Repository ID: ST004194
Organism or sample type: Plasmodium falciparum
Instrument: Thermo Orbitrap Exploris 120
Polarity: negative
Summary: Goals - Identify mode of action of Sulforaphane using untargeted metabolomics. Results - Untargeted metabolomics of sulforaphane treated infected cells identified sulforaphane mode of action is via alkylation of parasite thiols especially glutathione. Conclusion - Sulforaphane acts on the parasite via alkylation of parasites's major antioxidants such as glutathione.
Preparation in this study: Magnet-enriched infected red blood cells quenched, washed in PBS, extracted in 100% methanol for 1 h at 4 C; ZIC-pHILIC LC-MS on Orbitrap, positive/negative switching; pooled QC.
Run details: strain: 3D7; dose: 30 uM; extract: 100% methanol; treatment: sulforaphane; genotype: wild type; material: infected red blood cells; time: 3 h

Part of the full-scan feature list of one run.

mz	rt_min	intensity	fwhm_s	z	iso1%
867.218	13.17	6.4e4	36	-	-
984.674	13.19	1.4e5	46	-	-
916.035	13.19	9.9e4	20	-	-
93.020	13.19	7.3e4	12	-	-
84.991	13.19	6.6e4	15	-	-
769.770	13.20	1.0e5	51	-	-
116.928	13.22	5.7e5	6	-	-
873.713	13.22	1.7e5	48	-	-
993.920	13.22	9.0e4	9	-	-
136.962	13.22	6.4e4	18	-	-
957.367	13.22	6.3e4	23	-	-
732.760	13.24	1.3e5	18	-	-
711.433	13.24	1.2e5	13	-	-
922.047	13.24	8.4e4	26	-	-
91.030	13.24	7.5e4	44	-	-
1020.655	13.25	8.8e4	36	-	-
935.386	13.25	8.7e4	16	-	-
247.057	13.25	8.1e4	10	-	-
880.714	13.25	7.9e4	16	-	-
864.744	13.25	7.0e4	22	-	-
1033.982	13.25	7.0e4	6	-	-
930.941	13.25	7.0e4	18	-	-
1025.662	13.27	7.3e4	18	-	-
901.380	13.27	7.2e4	9	-	-
808.753	13.27	7.1e4	9	-	-
1014.998	13.28	1.5e5	7	-	-
708.271	13.28	6.8e4	19	-	-
914.720	13.28	6.8e4	17	-	-
125.900	13.31	1.3e5	40	-	-
998.661	13.31	8.1e4	24	-	-
985.331	13.31	7.4e4	20	-	-
93.020	13.31	6.8e4	8	-	-
950.010	13.33	9.9e4	26	-	-
759.761	13.33	7.9e4	16	-	-
909.209	13.33	7.3e4	22	-	-
704.106	13.36	1.3e5	58	-	-
858.731	13.36	8.7e4	12	-	-
857.376	13.37	1.2e5	20	-	-
822.054	13.37	1.1e5	24	-	-
118.918	13.37	1.1e5	14	-	-
93.020	13.37	6.3e4	5	-	-
928.059	13.37	6.2e4	8	-	-
105.936	13.40	2.4e5	101	-	-
132.868	13.40	8.7e4	19	-	-
761.253	13.40	7.3e4	14	-	-
928.687	13.40	6.8e4	27	-	-
680.768	13.42	1.3e5	26	-	-
716.090	13.42	9.7e4	25	-	-
93.034	13.42	8.3e4	99	-	-
786.733	13.45	1.4e5	16	-	-
879.367	13.45	1.1e5	18	-	-
143.071	13.45	6.5e4	307	-	-
694.757	13.46	2.2e5	27	-	-
959.668	13.46	1.3e5	18	-	-
143.916	13.46	1.2e5	14	-	-
928.019	13.46	9.1e4	23	-	-
888.040	13.46	7.8e4	24	-	-
714.754	13.48	1.9e5	23	1	32
661.772	13.49	2.0e5	20	-	-
751.411	13.49	1.2e5	20	-	-
123.902	13.51	3.2e5	44	-	-
641.776	13.51	2.6e5	27	-	-
702.759	13.51	1.6e5	18	-	-
926.682	13.52	9.2e4	55	-	-
93.020	13.52	6.8e4	7	-	-
588.793	13.56	1.7e5	26	-	-
630.783	13.56	1.6e5	25	-	-
542.809	13.56	6.6e4	35	-	-
323.883	13.57	1.5e5	20	-	-
736.746	13.57	9.2e4	16	-	-
495.835	13.57	8.2e4	13	-	-
667.437	13.57	8.0e4	30	-	-
776.720	13.57	7.8e4	19	-	-
648.773	13.57	7.3e4	15	-	-
356.885	13.57	7.2e4	19	-	-
396.861	13.59	2.7e5	19	-	-
555.808	13.59	2.1e5	28	1	34
482.829	13.59	1.6e5	18	-	-
429.847	13.59	1.3e5	20	-	-
767.735	13.59	1.1e5	12	-	-
373.885	13.59	9.2e4	17	-	-
449.843	13.60	2.2e5	26	-	-
670.755	13.60	1.7e5	24	-	-
860.698	13.60	7.8e4	16	-	-
696.782	13.60	7.7e4	6	-	-
650.776	13.60	7.3e4	18	-	-
564.791	13.62	1.7e5	23	-	-
462.849	13.62	6.5e4	21	-	-
376.865	13.63	2.5e5	21	-	-
397.859	13.63	7.1e4	12	-	-
515.831	13.63	6.9e4	22	-	-
577.799	13.65	1.1e5	14	-	-
659.762	13.65	7.4e4	15	-	-
597.794	13.68	1.2e5	11	-	-
683.763	13.68	8.8e4	11	-	-
409.867	13.68	6.9e4	21	-	-
703.758	13.68	6.5e4	16	-	-
384.876	13.69	9.5e4	14	-	-
756.740	13.69	6.8e4	16	-	-
544.812	13.71	1.4e5	11	-	-
